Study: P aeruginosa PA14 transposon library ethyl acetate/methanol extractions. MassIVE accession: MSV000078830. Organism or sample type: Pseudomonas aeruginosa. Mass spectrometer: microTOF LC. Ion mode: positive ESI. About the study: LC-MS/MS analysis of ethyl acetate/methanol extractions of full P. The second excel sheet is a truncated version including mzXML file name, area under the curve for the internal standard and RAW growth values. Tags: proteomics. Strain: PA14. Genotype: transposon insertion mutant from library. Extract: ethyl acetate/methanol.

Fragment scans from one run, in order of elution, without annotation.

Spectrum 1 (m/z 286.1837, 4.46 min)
m/z | I
--- | ---
146.060 | 8
156.078 | 9
158.061 | 20
159.068 | 76
160.072 | 11
162.055 | 23
172.076 | 33
174.055 | 16
175.063 | 16
176.071 | 14
183.068 | 16
184.077 | 58
185.082 | 17
186.078 | 11
188.072 | 8
198.092 | 70
199.096 | 15
202.087 | 6
212.107 | 8
240.136 | 14
284.200 | 9
286.181 | 100

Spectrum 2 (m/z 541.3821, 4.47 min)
m/z | I
--- | ---
185.082 | 3
186.095 | 3
270.185 | 100
271.191 | 18
272.200 | 79
273.204 | 13
286.185 | 4
453.466 | 2

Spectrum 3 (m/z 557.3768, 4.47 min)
m/z | I
--- | ---
160.076 | 6
172.083 | 13
242.976 | 7
261.962 | 8
270.185 | 100
271.192 | 38
272.201 | 86
273.205 | 16
282.970 | 8
284.935 | 7
286.182 | 76
287.180 | 10
288.198 | 36
289.173 | 7
298.219 | 16
299.227 | 7
329.090 | 7
343.880 | 7
354.384 | 10
455.260 | 11
526.620 | 8
537.677 | 10

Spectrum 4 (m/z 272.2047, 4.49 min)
m/z | I
--- | ---
158.059 | 1
159.069 | 37
160.073 | 4
168.081 | 3
172.077 | 17
173.082 | 3
175.064 | 1
183.066 | 1
184.077 | 26
185.084 | 12
186.090 | 4
198.092 | 2
270.186 | 36
272.203 | 100

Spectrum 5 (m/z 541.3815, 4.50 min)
m/z | I
--- | ---
185.083 | 3
270.186 | 100
271.187 | 16
272.201 | 71
273.205 | 8

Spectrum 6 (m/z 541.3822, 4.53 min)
m/z | I
--- | ---
270.187 | 100
271.190 | 16
272.202 | 100
273.204 | 14

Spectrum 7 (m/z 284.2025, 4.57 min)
m/z | I
--- | ---
132.082 | 17
144.040 | 11
146.059 | 18
147.067 | 12
159.067 | 71
160.068 | 15
172.077 | 38
173.085 | 17
174.051 | 15
175.068 | 39
184.075 | 68
185.080 | 21
186.084 | 46
188.072 | 22
198.094 | 41
201.080 | 11
202.088 | 17
209.085 | 12
214.125 | 11
224.102 | 11
269.914 | 11
284.199 | 100

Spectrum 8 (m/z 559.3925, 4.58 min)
m/z | I
--- | ---
162.058 | 2
173.080 | 2
196.783 | 2
261.158 | 3
270.188 | 33
271.193 | 4
272.202 | 100
273.204 | 21
274.202 | 4
280.872 | 3
288.198 | 52
288.315 | 2
289.203 | 14
292.986 | 3
298.217 | 7
300.205 | 3
319.095 | 2
357.246 | 3
426.397 | 3

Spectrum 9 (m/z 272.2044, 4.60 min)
m/z | I
--- | ---
130.065 | 1
146.060 | 1
158.058 | 2
159.069 | 32
160.074 | 3
168.082 | 3
172.076 | 18
173.081 | 4
174.092 | 1
175.062 | 3
184.077 | 14
185.081 | 12
186.089 | 3
188.070 | 1
198.090 | 1
199.096 | 1
270.186 | 30
272.203 | 100

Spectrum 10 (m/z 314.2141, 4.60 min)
m/z | I
--- | ---
130.066 | 8
145.057 | 11
158.058 | 14
159.068 | 56
162.055 | 9
167.078 | 10
172.074 | 25
173.075 | 9
174.053 | 16
176.072 | 15
184.073 | 17
188.072 | 16
196.073 | 8
198.088 | 17
210.100 | 8
212.110 | 12
216.100 | 15
226.052 | 14
245.107 | 15
272.201 | 10
296.187 | 12
314.211 | 100

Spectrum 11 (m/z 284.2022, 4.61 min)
m/z | I
--- | ---
132.089 | 6
146.062 | 14
158.063 | 8
159.068 | 78
162.057 | 7
168.079 | 16
172.077 | 30
175.066 | 36
176.069 | 7
184.075 | 62
185.084 | 22
186.055 | 45
187.063 | 14
188.071 | 29
198.089 | 22
199.091 | 15
200.074 | 14
202.085 | 7
214.122 | 7
247.136 | 8
277.156 | 6
284.202 | 100

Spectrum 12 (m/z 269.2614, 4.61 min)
m/z | I
--- | ---
145.050 | 3
158.061 | 4
159.070 | 55
168.081 | 19
170.057 | 3
172.076 | 33
173.085 | 4
183.066 | 3
184.076 | 100
185.083 | 53
186.089 | 10
198.092 | 6
199.093 | 4
200.110 | 2
212.110 | 3

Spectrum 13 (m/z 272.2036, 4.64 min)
m/z | I
--- | ---
146.058 | 1
147.068 | 2
159.069 | 34
160.072 | 5
168.081 | 3
172.077 | 16
173.082 | 4
175.062 | 4
184.076 | 24
185.084 | 10
186.088 | 5
187.093 | 1
188.069 | 1
198.089 | 2
199.097 | 1
201.101 | 1
270.187 | 29
272.202 | 100

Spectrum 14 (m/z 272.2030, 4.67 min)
m/z | I
--- | ---
105.035 | 1
130.064 | 2
146.059 | 3
159.068 | 27
160.074 | 4
161.053 | 1
168.081 | 3
172.077 | 17
173.081 | 4
175.064 | 8
176.067 | 1
184.078 | 19
185.083 | 10
186.089 | 4
188.063 | 2
189.084 | 2
198.092 | 3
204.940 | 1
214.111 | 1
244.180 | 1
270.186 | 31
272.201 | 100

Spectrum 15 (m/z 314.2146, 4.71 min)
m/z | I
--- | ---
158.064 | 12
159.067 | 61
160.072 | 13
162.053 | 13
172.076 | 31
175.064 | 7
176.076 | 8
184.077 | 30
185.082 | 11
186.092 | 18
196.079 | 8
198.090 | 29
202.082 | 8
209.075 | 7
212.114 | 9
216.104 | 15
227.095 | 7
245.108 | 12
263.119 | 7
296.207 | 7
312.230 | 8
314.213 | 100

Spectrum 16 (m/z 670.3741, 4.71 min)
m/z | I
--- | ---
71.051 | 27
134.999 | 15
171.132 | 16
173.080 | 15
185.014 | 15
191.032 | 16
211.136 | 52
219.017 | 17
221.031 | 15
239.077 | 17
263.047 | 15
263.119 | 23
315.104 | 60
339.004 | 15
345.194 | 23
381.264 | 100
382.259 | 32
391.171 | 19
411.175 | 21
503.248 | 27
527.314 | 32
538.224 | 15

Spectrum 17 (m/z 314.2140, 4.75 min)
m/z | I
--- | ---
158.059 | 26
159.066 | 36
160.077 | 12
162.056 | 19
172.076 | 18
173.092 | 10
174.058 | 19
175.064 | 30
176.065 | 12
183.067 | 12
184.074 | 44
185.078 | 17
186.085 | 18
188.072 | 24
196.074 | 25
197.080 | 15
198.093 | 22
199.097 | 10
210.094 | 13
263.112 | 14
312.230 | 14
314.211 | 100

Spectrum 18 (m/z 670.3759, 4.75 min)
m/z | I
--- | ---
85.030 | 40
153.133 | 24
171.057 | 27
171.149 | 29
184.058 | 18
185.005 | 36
189.081 | 21
203.020 | 31
211.130 | 34
219.010 | 21
245.043 | 30
263.044 | 36
315.106 | 77
345.182 | 20
357.183 | 21
363.235 | 19
381.258 | 100
391.154 | 27
409.180 | 22
503.253 | 70
527.322 | 33
538.215 | 28

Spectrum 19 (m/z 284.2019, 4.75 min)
m/z | I
--- | ---
130.068 | 7
146.058 | 15
147.076 | 7
158.066 | 10
159.069 | 41
160.074 | 8
168.080 | 17
172.076 | 14
173.083 | 8
175.063 | 64
176.069 | 10
184.076 | 45
185.085 | 25
186.055 | 67
188.070 | 12
198.097 | 6
201.080 | 7
202.094 | 11
203.083 | 6
212.110 | 9
213.068 | 6
284.201 | 100

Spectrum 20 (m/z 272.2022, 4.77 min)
m/z | I
--- | ---
158.058 | 2
159.069 | 39
160.072 | 5
162.058 | 3
168.079 | 2
172.077 | 25
173.081 | 8
174.086 | 2
175.068 | 5
176.069 | 2
184.077 | 25
185.084 | 7
186.066 | 2
187.088 | 2
189.090 | 2
198.097 | 4
199.088 | 3
200.103 | 3
202.085 | 2
219.885 | 2
270.185 | 43
272.201 | 100

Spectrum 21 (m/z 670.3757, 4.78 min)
m/z | I
--- | ---
158.989 | 16
167.004 | 30
170.990 | 17
171.145 | 23
189.063 | 16
204.020 | 16
227.022 | 23
245.032 | 15
245.099 | 15
263.043 | 37
281.246 | 17
282.038 | 19
305.124 | 30
315.106 | 100
381.258 | 52
382.263 | 18
409.172 | 26
502.861 | 14
503.248 | 23
527.313 | 44
537.227 | 16
608.051 | 17

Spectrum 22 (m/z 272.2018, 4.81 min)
m/z | I
--- | ---
120.041 | 2
146.058 | 2
150.866 | 2
156.085 | 2
159.069 | 21
160.070 | 4
167.078 | 2
168.087 | 3
172.076 | 21
173.077 | 2
174.079 | 2
175.064 | 4
184.076 | 20
185.083 | 11
186.087 | 11
188.068 | 3
189.072 | 3
191.949 | 2
198.091 | 2
199.084 | 2
270.188 | 41
272.200 | 100

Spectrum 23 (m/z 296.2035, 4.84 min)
m/z | I
--- | ---
145.054 | 2
158.058 | 3
159.067 | 43
160.072 | 5
172.076 | 46
173.083 | 2
183.068 | 15
184.077 | 19
185.081 | 11
186.094 | 5
194.095 | 2
196.075 | 6
197.080 | 6
198.092 | 14
199.099 | 3
210.091 | 46
211.097 | 14
212.102 | 5
213.113 | 2
224.107 | 8
225.104 | 3
296.201 | 100

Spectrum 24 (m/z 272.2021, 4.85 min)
m/z | I
--- | ---
119.072 | 3
146.067 | 5
147.064 | 3
153.113 | 2
159.070 | 45
160.072 | 7
161.085 | 2
168.084 | 4
170.065 | 3
172.078 | 15
173.088 | 4
175.065 | 15
184.076 | 23
185.085 | 18
186.087 | 6
188.070 | 6
200.134 | 2
213.123 | 3
214.073 | 2
258.148 | 3
270.188 | 31
272.200 | 100

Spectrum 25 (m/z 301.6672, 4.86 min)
m/z | I
--- | ---
105.045 | 6
111.047 | 7
124.993 | 8
158.059 | 12
159.069 | 95
160.071 | 23
172.076 | 67
173.078 | 26
174.076 | 8
175.062 | 13
184.071 | 14
185.079 | 10
186.088 | 24
187.096 | 18
188.065 | 13
189.072 | 9
199.100 | 8
216.148 | 6
229.139 | 8
286.174 | 7
298.208 | 23
299.220 | 100

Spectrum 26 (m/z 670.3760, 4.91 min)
m/z | I
--- | ---
85.031 | 29
129.059 | 21
153.129 | 16
189.002 | 17
191.025 | 15
203.025 | 15
211.127 | 24
227.097 | 23
245.035 | 22
263.042 | 16
287.117 | 20
315.105 | 94
317.129 | 24
333.122 | 20
357.189 | 19
381.259 | 100
391.168 | 20
409.173 | 42
503.245 | 32
527.311 | 38
537.223 | 44
543.283 | 31

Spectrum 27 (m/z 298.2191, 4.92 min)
m/z | I
--- | ---
129.074 | 2
158.062 | 2
159.069 | 43
160.075 | 8
168.085 | 4
172.077 | 29
173.081 | 10
175.059 | 3
183.068 | 2
184.077 | 33
185.082 | 22
186.089 | 10
194.910 | 2
196.077 | 4
198.088 | 8
199.092 | 3
214.136 | 3
224.103 | 3
240.143 | 2
253.723 | 2
296.201 | 10
298.218 | 100

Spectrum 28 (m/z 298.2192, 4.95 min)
m/z | I
--- | ---
158.060 | 3
159.069 | 34
160.071 | 2
168.081 | 4
172.076 | 25
173.083 | 3
183.068 | 3
184.076 | 33
185.083 | 16
186.091 | 6
187.096 | 1
196.079 | 1
198.090 | 3
199.093 | 1
200.107 | 2
210.092 | 7
211.099 | 3
212.110 | 1
224.103 | 3
256.158 | 1
296.204 | 7
298.216 | 100

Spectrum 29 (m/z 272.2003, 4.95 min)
m/z | I
--- | ---
130.072 | 5
134.939 | 4
158.070 | 5
159.069 | 76
160.074 | 20
168.075 | 5
169.078 | 6
172.075 | 22
173.076 | 9
175.063 | 32
184.075 | 39
185.083 | 15
186.086 | 12
188.069 | 15
190.055 | 4
192.090 | 4
198.090 | 5
200.945 | 5
202.085 | 4
260.931 | 5
270.182 | 35
272.201 | 100

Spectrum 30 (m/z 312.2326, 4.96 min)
m/z | I
--- | ---
130.065 | 19
159.067 | 100
160.076 | 24
162.055 | 22
172.080 | 57
173.078 | 29
174.060 | 17
175.063 | 77
176.077 | 26
183.068 | 29
184.074 | 24
185.092 | 24
188.068 | 51
199.097 | 34
203.059 | 28
209.085 | 20
221.106 | 19
227.094 | 35
245.106 | 88
263.113 | 28
296.184 | 18
310.214 | 76

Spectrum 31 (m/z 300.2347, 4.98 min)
m/z | I
--- | ---
158.058 | 2
159.069 | 40
160.072 | 5
168.082 | 3
172.077 | 21
173.081 | 4
175.065 | 1
184.076 | 26
185.083 | 11
186.091 | 5
198.091 | 4
298.218 | 57
300.233 | 100

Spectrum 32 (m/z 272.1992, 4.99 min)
m/z | I
--- | ---
116.967 | 4
120.048 | 4
145.045 | 8
146.058 | 7
147.074 | 5
158.058 | 5
159.067 | 38
160.068 | 12
172.076 | 18
173.079 | 5
175.064 | 20
175.984 | 6
184.073 | 27
185.079 | 29
186.061 | 6
188.072 | 12
189.085 | 5
198.097 | 11
200.069 | 6
232.927 | 7
270.181 | 39
272.198 | 100

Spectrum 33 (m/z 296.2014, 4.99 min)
m/z | I
--- | ---
118.066 | 3
154.069 | 2
159.068 | 62
160.073 | 9
168.080 | 7
172.077 | 33
173.084 | 7
177.043 | 3
183.074 | 2
184.075 | 100
185.084 | 46
186.089 | 16
186.904 | 2
198.093 | 20
210.091 | 8
212.097 | 2
296.204 | 18

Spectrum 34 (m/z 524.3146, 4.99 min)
m/z | I
--- | ---
85.028 | 23
161.012 | 22
169.047 | 32
171.139 | 21
172.996 | 19
183.099 | 20
187.049 | 32
201.013 | 35
211.130 | 78
213.039 | 20
221.105 | 21
245.036 | 19
263.115 | 27
281.075 | 23
287.123 | 25
305.129 | 21
355.224 | 27
357.188 | 100
363.841 | 23
381.260 | 76
382.277 | 22
415.228 | 31

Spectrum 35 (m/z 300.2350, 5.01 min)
m/z | I
--- | ---
159.068 | 35
160.072 | 5
168.081 | 2
172.076 | 23
173.081 | 4
184.076 | 26
185.083 | 12
186.091 | 5
198.093 | 3
298.218 | 55
300.234 | 100

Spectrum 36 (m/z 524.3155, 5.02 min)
m/z | I
--- | ---
128.973 | 12
158.997 | 12
167.004 | 16
195.026 | 16
203.022 | 20
205.095 | 25
211.125 | 52
245.033 | 13
245.107 | 33
253.926 | 15
263.036 | 11
263.119 | 15
269.098 | 14
281.150 | 12
298.907 | 13
305.132 | 36
355.153 | 11
357.187 | 96
358.186 | 12
373.227 | 14
381.262 | 100
415.228 | 13

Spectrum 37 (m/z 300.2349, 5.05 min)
m/z | I
--- | ---
159.069 | 27
160.075 | 2
168.081 | 2
172.077 | 23
173.083 | 4
184.077 | 20
185.083 | 13
186.092 | 5
198.089 | 3
214.123 | 1
298.219 | 48
300.234 | 100

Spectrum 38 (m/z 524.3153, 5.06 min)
m/z | I
--- | ---
85.031 | 26
169.051 | 15
171.133 | 15
173.018 | 11
177.010 | 14
211.132 | 44
237.031 | 10
245.105 | 29
263.047 | 25
263.116 | 9
281.131 | 12
287.129 | 10
289.136 | 21
305.128 | 20
317.132 | 9
329.148 | 12
331.144 | 15
357.190 | 41
381.264 | 100
409.173 | 20
411.188 | 10
433.252 | 15

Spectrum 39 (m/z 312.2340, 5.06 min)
m/z | I
--- | ---
146.061 | 7
159.067 | 55
160.075 | 7
162.058 | 8
172.078 | 35
175.065 | 22
176.068 | 7
183.063 | 8
184.076 | 17
185.080 | 10
188.069 | 10
198.096 | 12
199.095 | 6
203.025 | 8
209.083 | 8
221.111 | 7
227.093 | 18
245.108 | 47
246.110 | 6
263.118 | 20
310.218 | 14
312.233 | 100

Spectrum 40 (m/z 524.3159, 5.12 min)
m/z | I
--- | ---
85.025 | 11
98.975 | 20
153.129 | 25
158.997 | 12
185.087 | 13
191.023 | 11
211.130 | 85
221.106 | 19
245.035 | 22
245.106 | 50
263.116 | 32
269.100 | 13
287.118 | 25
299.108 | 13
305.121 | 32
329.134 | 10
331.141 | 18
349.148 | 11
357.190 | 70
381.259 | 100
409.174 | 19
433.247 | 13

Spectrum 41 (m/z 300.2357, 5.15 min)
m/z | I
--- | ---
159.069 | 27
160.072 | 3
168.081 | 1
172.076 | 17
173.082 | 3
184.077 | 14
185.083 | 7
186.089 | 5
198.090 | 1
199.096 | 1
214.123 | 1
298.218 | 30
300.234 | 100

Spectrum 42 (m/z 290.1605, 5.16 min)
m/z | I
--- | ---
146.063 | 4
147.070 | 6
162.058 | 2
175.064 | 27
176.070 | 7
188.069 | 11
245.113 | 2
288.197 | 100

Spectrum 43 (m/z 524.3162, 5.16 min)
m/z | I
--- | ---
85.034 | 16
211.129 | 100
221.034 | 9
230.105 | 9
245.032 | 16
245.100 | 14
251.100 | 9
263.040 | 10
263.117 | 20
269.108 | 14
287.115 | 16
305.126 | 18
331.142 | 15
349.148 | 11
357.190 | 78
373.156 | 11
376.151 | 9
381.263 | 55
382.267 | 13
415.233 | 10
423.283 | 10
433.242 | 9

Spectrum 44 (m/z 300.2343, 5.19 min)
m/z | I
--- | ---
102.946 | 2
144.070 | 2
146.061 | 2
159.068 | 18
160.065 | 3
161.069 | 2
168.081 | 4
172.077 | 15
173.083 | 4
184.076 | 18
185.081 | 9
186.094 | 3
187.096 | 2
188.078 | 2
189.068 | 2
198.088 | 2
200.141 | 2
217.087 | 2
228.137 | 2
263.108 | 2
298.214 | 40
300.230 | 100

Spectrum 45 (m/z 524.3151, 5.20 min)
m/z | I
--- | ---
169.049 | 16
185.011 | 28
185.084 | 11
197.078 | 12
203.020 | 13
211.131 | 46
263.121 | 32
268.126 | 10
269.105 | 14
287.114 | 23
305.129 | 11
317.125 | 13
319.140 | 12
331.151 | 10
336.999 | 10
349.147 | 11
357.187 | 100
381.261 | 78
397.217 | 10
413.150 | 13
415.237 | 17
433.226 | 13

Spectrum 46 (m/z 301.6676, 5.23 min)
m/z | I
--- | ---
90.952 | 14
137.028 | 15
156.077 | 14
159.070 | 76
161.012 | 15
170.057 | 15
172.076 | 41
173.081 | 41
175.058 | 60
177.009 | 18
186.086 | 15
187.087 | 15
192.063 | 15
217.077 | 17
221.020 | 19
221.115 | 15
243.064 | 16
256.124 | 23
263.112 | 21
286.179 | 18
296.202 | 16
299.218 | 100

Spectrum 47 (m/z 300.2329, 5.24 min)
m/z | I
--- | ---
131.073 | 4
146.025 | 4
159.067 | 13
160.084 | 4
171.031 | 4
172.077 | 10
173.078 | 5
174.058 | 7
175.064 | 8
184.074 | 24
184.983 | 4
185.084 | 12
186.089 | 3
187.053 | 5
198.083 | 7
216.129 | 4
219.063 | 7
221.096 | 4
228.115 | 3
244.966 | 4
298.216 | 52
300.230 | 100

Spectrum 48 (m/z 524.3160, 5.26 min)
m/z | I
--- | ---
153.125 | 14
185.014 | 11
203.098 | 11
209.086 | 11
211.129 | 53
219.018 | 10
227.097 | 33
245.034 | 28
245.102 | 27
263.041 | 15
263.113 | 29
287.119 | 28
305.129 | 25
317.129 | 14
329.129 | 12
331.141 | 10
357.185 | 88
381.263 | 100
391.165 | 20
409.170 | 13
415.242 | 11
433.247 | 15

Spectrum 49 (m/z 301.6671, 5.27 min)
m/z | I
--- | ---
90.940 | 30
95.096 | 29
140.988 | 27
152.027 | 27
159.068 | 100
160.076 | 32
172.078 | 37
173.076 | 33
174.054 | 53
175.056 | 41
184.075 | 48
186.057 | 33
187.091 | 33
188.066 | 30
213.104 | 33
214.086 | 35
219.063 | 31
227.098 | 27
245.110 | 54
286.182 | 90
298.208 | 38
299.216 | 51

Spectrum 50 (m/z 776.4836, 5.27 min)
m/z | I
--- | ---
129.057 | 18
153.126 | 12
171.140 | 20
191.023 | 11
221.033 | 8
245.032 | 10
263.108 | 12
287.120 | 16
305.127 | 10
317.134 | 10
366.217 | 11
391.155 | 18
397.221 | 10
409.170 | 17
415.234 | 22
433.240 | 12
451.285 | 9
543.281 | 53
544.290 | 13
561.297 | 100
562.289 | 26
585.357 | 12

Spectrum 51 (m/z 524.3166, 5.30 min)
m/z | I
--- | ---
85.032 | 8
135.117 | 8
158.997 | 13
185.015 | 13
203.023 | 11
211.130 | 33
245.028 | 13
245.107 | 19
263.055 | 11
263.114 | 22
271.117 | 8
281.129 | 8
287.114 | 16
305.124 | 24
313.132 | 8
317.130 | 12
331.142 | 13
357.189 | 44
373.155 | 9
381.262 | 100
397.225 | 11
415.232 | 14

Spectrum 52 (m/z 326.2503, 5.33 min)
m/z | I
--- | ---
159.066 | 23
160.073 | 9
172.078 | 55
173.079 | 23
176.069 | 2
178.039 | 2
183.071 | 3
184.075 | 20
185.085 | 6
186.087 | 5
198.090 | 17
199.098 | 10
200.099 | 3
208.082 | 3
210.099 | 3
221.099 | 3
224.118 | 4
225.115 | 3
239.057 | 3
269.171 | 4
324.235 | 40
326.248 | 100

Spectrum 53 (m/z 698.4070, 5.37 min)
m/z | I
--- | ---
85.033 | 26
177.003 | 14
185.010 | 13
221.033 | 26
245.034 | 12
263.042 | 17
269.098 | 12
281.129 | 13
286.692 | 13
305.122 | 13
315.103 | 75
333.109 | 16
391.153 | 12
409.178 | 20
409.292 | 100
503.243 | 24
537.226 | 28
540.875 | 12
555.244 | 13
555.349 | 41
565.249 | 13
589.321 | 12

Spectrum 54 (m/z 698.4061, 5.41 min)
m/z | I
--- | ---
171.065 | 30
181.155 | 17
182.996 | 39
203.020 | 18
211.128 | 25
215.101 | 20
245.037 | 34
257.102 | 17
275.117 | 20
291.146 | 16
301.127 | 16
314.861 | 21
315.104 | 100
317.129 | 21
332.150 | 17
333.108 | 38
357.193 | 27
409.177 | 35
409.291 | 67
503.276 | 21
555.352 | 30
636.480 | 24

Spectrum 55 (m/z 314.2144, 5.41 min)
m/z | I
--- | ---
110.974 | 6
146.058 | 23
147.075 | 6
158.059 | 5
160.072 | 6
170.066 | 6
175.062 | 37
185.060 | 9
187.062 | 6
188.071 | 26
190.073 | 5
199.061 | 6
208.055 | 7
220.169 | 6
227.092 | 14
236.865 | 7
263.124 | 6
272.118 | 5
296.323 | 8
297.340 | 6
312.228 | 26
314.217 | 100

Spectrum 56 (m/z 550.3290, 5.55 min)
m/z | I
--- | ---
98.975 | 11
111.040 | 12
135.124 | 10
153.126 | 10
187.059 | 18
211.129 | 37
227.096 | 12
245.034 | 13
247.136 | 12
263.109 | 18
271.125 | 21
287.113 | 10
288.200 | 18
317.117 | 11
329.126 | 11
331.131 | 30
357.188 | 84
396.077 | 10
407.274 | 100
409.172 | 12
427.195 | 10
469.721 | 12

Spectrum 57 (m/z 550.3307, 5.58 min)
m/z | I
--- | ---
85.030 | 21
111.047 | 26
129.030 | 15
153.129 | 14
185.019 | 16
191.023 | 22
203.021 | 15
211.130 | 92
213.803 | 14
235.102 | 17
237.149 | 18
263.050 | 38
295.117 | 14
305.127 | 16
306.135 | 23
313.121 | 16
335.137 | 17
338.347 | 14
357.184 | 82
407.272 | 100
409.173 | 22
449.282 | 16

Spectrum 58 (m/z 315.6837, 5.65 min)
m/z | I
--- | ---
85.029 | 32
132.045 | 17
146.059 | 100
159.069 | 19
173.080 | 21
174.054 | 27
175.066 | 94
176.068 | 26
178.216 | 22
186.056 | 30
187.057 | 19
188.068 | 66
189.081 | 26
195.061 | 18
202.099 | 31
244.140 | 13
245.138 | 20
255.137 | 13
268.210 | 13
296.323 | 14
305.099 | 19
313.202 | 21

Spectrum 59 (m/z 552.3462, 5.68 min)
m/z | I
--- | ---
98.974 | 15
129.059 | 16
140.985 | 16
159.005 | 20
177.008 | 21
185.019 | 29
187.060 | 30
203.022 | 25
209.105 | 16
211.127 | 70
239.160 | 31
263.049 | 20
273.140 | 24
291.156 | 20
305.122 | 29
315.209 | 16
357.190 | 100
359.168 | 32
385.217 | 30
391.181 | 19
409.179 | 22
409.292 | 97

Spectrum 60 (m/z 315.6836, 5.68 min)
m/z | I
--- | ---
120.965 | 13
146.060 | 10
148.068 | 12
154.014 | 12
173.004 | 10
174.088 | 10
175.064 | 100
176.069 | 9
177.018 | 10
187.105 | 10
188.066 | 36
191.023 | 12
202.094 | 9
203.097 | 12
208.054 | 9
225.124 | 10
230.889 | 9
255.130 | 12
261.076 | 13
291.156 | 10
296.318 | 11
313.190 | 11
